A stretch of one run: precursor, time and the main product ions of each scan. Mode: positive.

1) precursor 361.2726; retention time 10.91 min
142.132   8; 147.118   9; 157.080   7; 160.043   7; 175.106   5; 197.126   7; 203.052   8; 211.137   9; 215.998   5; 299.016   6; 307.114   5; 315.228   7; 351.277   5; 361.268   100.

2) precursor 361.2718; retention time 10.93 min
85.028   9; 123.056   11; 130.061   5; 160.040   17; 184.073   6; 198.971   7; 226.933   7; 236.876   7; 277.138   5; 301.176   10; 316.304   6; 318.141   8; 333.086   11; 359.260   8; 361.271   100.

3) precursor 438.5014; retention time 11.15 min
85.032   4; 86.098   4; 134.061   8; 207.063   4; 229.061   5; 309.274   20; 310.256   4; 310.279   4; 325.744   5; 340.102   2; 401.309   7; 411.311   6; 419.355   2; 421.274   4; 421.365   4; 422.397   8; 435.136   4; 435.408   3; 436.148   4; 436.306   6; 436.338   6; 438.504   100.

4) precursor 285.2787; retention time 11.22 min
83.086   10; 89.059   11; 113.059   8; 125.093   6; 131.104   12; 145.118   5; 159.140   11; 160.096   14; 179.968   15; 187.177   15; 243.109   6; 243.150   19; 266.259   12; 268.227   12; 269.230   11; 270.131   11; 283.283   10; 285.283   100.

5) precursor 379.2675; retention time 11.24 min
133.078   6; 151.088   6; 168.101   5; 261.161   5; 266.131   3; 300.130   5; 338.301   5; 361.271   6; 361.303   3; 365.271   4; 377.148   19; 377.225   10; 377.266   50; 377.301   16; 377.746   6; 379.264   100.

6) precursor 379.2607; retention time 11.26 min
86.096   3; 96.086   3; 139.114   3; 163.151   2; 193.087   2; 211.023   3; 263.100   2; 294.128   3; 332.270   2; 338.818   1; 344.322   3; 363.233   2; 377.121   3; 377.190   3; 377.267   15; 377.304   9; 379.257   100.

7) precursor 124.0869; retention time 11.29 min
123.060   2; 123.093   12; 123.962   3; 124.040   17; 124.088   100.

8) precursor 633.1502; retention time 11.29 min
183.075   3; 223.065   8; 224.059   5; 225.060   9; 268.977   4; 283.040   3; 286.011   4; 287.012   4; 297.086   3; 299.056   3; 317.096   3; 331.093   4; 355.070   6; 356.075   5; 357.068   10; 372.114   7; 373.101   4; 429.107   3; 445.142   2; 448.118   3; 631.444   3; 633.149   100.

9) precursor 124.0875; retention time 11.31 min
107.062   3; 124.087   100.

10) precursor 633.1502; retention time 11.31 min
148.006   1; 223.065   2; 225.045   3; 225.063   4; 226.046   3; 227.041   2; 268.995   2; 282.054   2; 285.009   4; 287.003   2; 299.062   5; 300.061   3; 301.059   2; 355.069   2; 356.068   3; 358.066   2; 371.104   4; 372.101   3; 373.099   7; 432.093   2; 630.236   2; 633.150   100.

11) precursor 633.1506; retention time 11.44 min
81.030   4; 97.062   4; 104.108   3; 223.060   4; 224.062   4; 266.274   3; 299.052   6; 323.099   6; 339.039   3; 371.109   5; 372.105   6; 373.103   8; 374.091   4; 375.086   5; 447.114   9; 540.654   3; 544.452   3; 569.553   4; 630.050   3; 630.452   7; 631.459   9; 633.148   100.

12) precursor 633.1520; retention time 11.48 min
121.102   4; 211.135   4; 225.044   6; 227.045   6; 299.087   5; 328.244   4; 355.069   5; 356.071   5; 372.084   3; 373.105   8; 376.333   3; 391.129   4; 413.274   3; 417.212   4; 446.117   4; 500.369   5; 614.291   3; 630.228   4; 630.375   4; 630.826   6; 631.435   7; 633.156   100.

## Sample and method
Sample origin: Mus musculus
Mass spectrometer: maXis
Sample: extract: ethanol-water (9:1); material: feces; genotype: Cd8a knockout; treatment: high-fat diet; health: NASH, obesity, HCC,CD8KO, ABX; antibiotics: ampicillin, vancomycin, neomycin, metronidazole; strain: C57Bl/6; time: 11 months; method: reverse phase C18, ESI positive, maXis Impact HD
Dataset: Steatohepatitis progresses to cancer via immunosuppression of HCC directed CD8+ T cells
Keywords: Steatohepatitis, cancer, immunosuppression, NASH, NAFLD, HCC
